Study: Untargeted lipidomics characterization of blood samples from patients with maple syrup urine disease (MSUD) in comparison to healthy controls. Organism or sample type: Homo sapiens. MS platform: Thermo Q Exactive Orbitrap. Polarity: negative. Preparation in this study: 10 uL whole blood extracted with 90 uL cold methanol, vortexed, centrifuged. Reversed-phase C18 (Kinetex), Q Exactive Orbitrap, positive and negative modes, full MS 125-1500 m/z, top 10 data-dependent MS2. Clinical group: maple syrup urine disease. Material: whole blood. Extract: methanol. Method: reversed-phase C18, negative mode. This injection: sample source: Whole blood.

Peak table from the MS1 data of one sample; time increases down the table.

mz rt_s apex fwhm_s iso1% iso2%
187.1080 44 1.0e4 12 - -
193.1227 44 9.4e3 3 - -
158.0351 44 8.9e3 4 - -
160.8917 44 1.6e4 35 - -
201.0211 44 1.6e4 10 - -
205.0977 44 1.4e4 37 - -
249.0835 44 1.4e4 11 - -
264.1719 44 1.0e4 13 - -
387.0266 44 1.0e4 7 - -
181.1087 44 1.0e4 7 - -
251.1402 44 9.1e3 3 - -
311.2231 45 2.1e5 16 19 -
153.1023 45 1.6e5 52 - -
267.1141 45 1.3e5 10 19 -
224.1402 45 3.7e4 40 - -
136.8904 45 3.6e4 79 - -
138.0660 45 2.7e4 39 - -
162.8924 45 2.6e4 43 - -
167.1181 45 1.3e4 33 - -
216.1139 45 1.3e4 32 - -
135.8935 45 1.3e4 23 - -
160.0870 45 1.3e4 23 - -
251.1513 45 1.2e4 24 - -
184.1084 45 1.2e4 21 - -
223.1198 45 1.1e4 26 - -
158.8921 45 1.0e4 27 - -
148.0869 45 1.0e4 7 - -
535.1233 45 9.4e3 7 - -
202.0723 45 8.6e3 17 - -
214.1890 45 8.3e3 6 - -
150.0662 45 1.9e5 45 8 -
164.0819 45 1.6e5 45 - -
143.0450 45 1.5e5 47 7 26
127.0864 45 1.3e5 45 9 -
149.0709 45 1.2e5 46 - -
151.0866 45 1.0e5 49 9 -
182.0927 45 4.3e4 38 - -
183.0767 45 3.3e4 47 - -
165.1024 45 3.2e4 40 - -
169.0610 45 2.7e4 38 - -
249.0777 45 2.7e4 14 - -
226.1197 45 2.2e4 33 - -
263.1515 45 2.1e4 36 - -
157.0609 45 2.1e4 49 - -
177.0661 45 1.9e4 37 - -
249.1357 45 1.9e4 32 - -
244.1201 45 1.7e4 36 - -
308.1618 45 1.7e4 37 - -
218.0932 45 1.5e4 32 - -
227.1398 45 1.5e4 29 - -
142.0861 45 1.2e4 40 - -
256.1203 45 1.1e4 23 - -
231.0881 45 1.1e4 19 - -
140.0453 45 9.6e3 18 - -
215.1034 45 8.1e3 9 - -
185.1287 45 8.0e3 3 - -
497.1677 46 1.8e5 16 27 -
125.0707 46 8.5e4 43 - -
219.1247 46 2.6e4 37 - -
224.1038 46 1.8e4 33 - -
149.0458 46 1.7e4 24 - -
156.8938 46 1.5e4 34 - -
296.1617 46 1.5e4 38 - -
156.0768 46 1.2e4 35 - -
130.0578 46 1.1e4 7 - -
270.1361 46 1.0e4 15 - -
241.1557 46 1.0e4 20 - -
177.0854 46 9.6e3 6 - -
207.0883 47 1.3e4 27 - -
305.1619 47 8.8e3 9 - -
283.1106 47 1.8e4 5 - -
145.0760 47 1.4e4 26 - -
254.1510 47 1.3e4 21 - -
260.1405 47 1.3e4 32 - -
165.0772 47 1.2e4 23 - -
210.0779 47 1.0e4 11 - -
174.0766 47 1.0e4 27 - -
315.1931 47 8.3e3 3 - -
447.1347 48 5.1e4 8 25 -
499.1624 48 1.7e4 15 - -
548.2632 48 1.2e4 10 - -
161.0823 48 1.6e4 38 - -
152.0454 48 1.4e4 37 - -
611.2511 48 1.1e4 7 - -
133.0758 48 9.9e3 13 - -
158.0351 48 9.0e3 7 - -
255.1244 48 8.7e3 16 - -
212.0934 48 8.2e3 7 - -
262.1199 48 8.2e3 3 - -
205.1089 49 7.1e4 39 - -
221.1291 49 2.6e4 41 - -
186.1128 49 1.7e4 39 - -
238.1560 49 1.6e4 35 - -
183.1382 49 1.5e4 20 - -
277.1670 49 1.4e4 34 - -
227.1035 49 1.2e4 11 - -
267.1352 49 1.1e4 33 - -
262.9554 49 8.6e3 4 - -
131.0353 49 3.5e4 36 - -
147.0666 49 3.0e4 25 - -
180.1134 49 2.3e4 37 - -
177.0773 49 2.3e4 36 - -
175.0616 49 2.2e4 35 - -
449.1507 49 1.7e4 7 - -
186.0776 49 1.6e4 33 - -
258.1358 49 1.4e4 25 - -
232.1200 49 1.2e4 33 - -
246.1355 49 1.1e4 26 - -
172.0617 49 1.1e4 19 - -
216.0886 49 1.1e4 2 - -
298.1773 49 7.5e3 8 - -
135.0551 50 2.8e4 44 - -
188.0921 50 1.9e4 39 - -
221.1041 50 1.8e4 36 - -
160.0506 50 1.8e4 38 - -
190.0615 50 1.2e4 21 - -
163.0504 50 1.0e4 10 - -
191.1012 50 1.0e4 28 - -
209.1040 50 9.6e3 16 - -
272.1515 50 8.7e3 3 - -
185.0923 50 2.5e4 45 - -
173.0923 50 1.5e4 15 - -
154.1056 50 1.4e4 35 - -
212.1115 50 1.3e4 34 - -
156.0557 50 1.2e4 25 - -
228.1603 50 1.1e4 67 - -
226.1446 50 1.0e4 47 - -
265.1308 50 9.8e3 16 - -
291.1465 50 9.7e3 19 - -
210.1132 50 9.5e3 4 - -
193.0725 50 9.2e3 4 - -
327.2543 50 8.2e3 2 - -
200.0824 50 7.9e3 4 - -
139.0865 51 4.4e4 48 - -
240.1353 51 1.5e4 34 - -
205.0724 51 1.3e4 22 - -
282.1461 51 1.2e4 34 - -
286.1663 51 1.0e4 27 - -
194.0816 51 3.3e4 8 - -
161.8931 51 1.2e4 21 - -
255.2218 51 1.0e4 19 - -
327.1929 51 8.1e3 4 - -
198.0776 51 1.3e4 33 - -
132.0653 51 7.5e3 2 - -
134.8934 52 9.8e4 85 - -
412.9668 52 4.8e4 5 - -
187.0616 52 1.5e4 26 - -
125.0343 52 1.4e4 30 - -
251.1150 52 1.4e4 34 - -
224.0276 52 1.1e4 3 - -
280.1667 52 1.0e4 16 - -
281.2405 52 8.9e3 13 - -
299.0031 52 8.8e3 5 - -
368.9768 52 7.3e4 4 - -
165.0853 52 1.6e4 34 - -
354.0616 52 8.9e3 10 - -
233.1406 52 1.3e4 32 - -
230.1044 52 1.3e4 26 - -
148.0757 52 1.2e4 11 - -
198.0959 52 1.1e4 6 - -
198.1242 52 1.1e4 13 - -
174.1127 52 9.5e3 20 - -
271.1193 52 8.9e3 7 - -
315.1822 52 8.7e3 3 - -
297.0473 52 8.4e3 2 - -
268.1668 52 7.0e3 4 - -
270.1543 53 1.1e4 6 - -
251.1403 53 1.0e4 6 - -
315.1931 54 7.9e3 13 - -
136.0755 55 7.8e3 11 - -
286.9341 55 7.6e3 6 - -
140.0341 55 7.1e3 5 - -
222.0770 55 1.9e4 6 - -
240.9683 55 7.1e3 3 - -
178.9593 56 8.6e3 3 - -
152.0343 56 6.2e3 6 - -
201.0173 57 9.3e3 3 - -
143.0200 57 8.7e3 47 - -
262.9553 57 8.3e3 17 - -
492.2141 57 7.6e3 3 - -
612.1471 57 1.0e4 13 - -
327.1928 57 1.0e4 5 - -
305.1617 57 9.5e3 3 - -
158.0352 57 6.5e3 5 - -
327.1354 58 2.2e4 6 - -
214.1083 58 1.1e4 33 - -
235.1451 58 8.1e3 3 - -
303.1457 58 6.7e3 2 - -
212.0934 58 6.6e3 2 - -
432.1929 58 6.2e3 3 - -
255.5896 58 1.1e4 11 - -
365.0317 59 6.9e3 4 - -
270.1541 59 9.4e3 4 - -
160.0870 59 8.8e3 6 - -
207.0883 59 8.2e3 5 - -
198.1242 59 8.1e3 6 - -
253.1558 59 7.0e3 3 - -
225.1356 59 6.8e3 5 - -
255.0879 59 3.5e4 12 - -
335.2233 59 2.6e4 20 - -
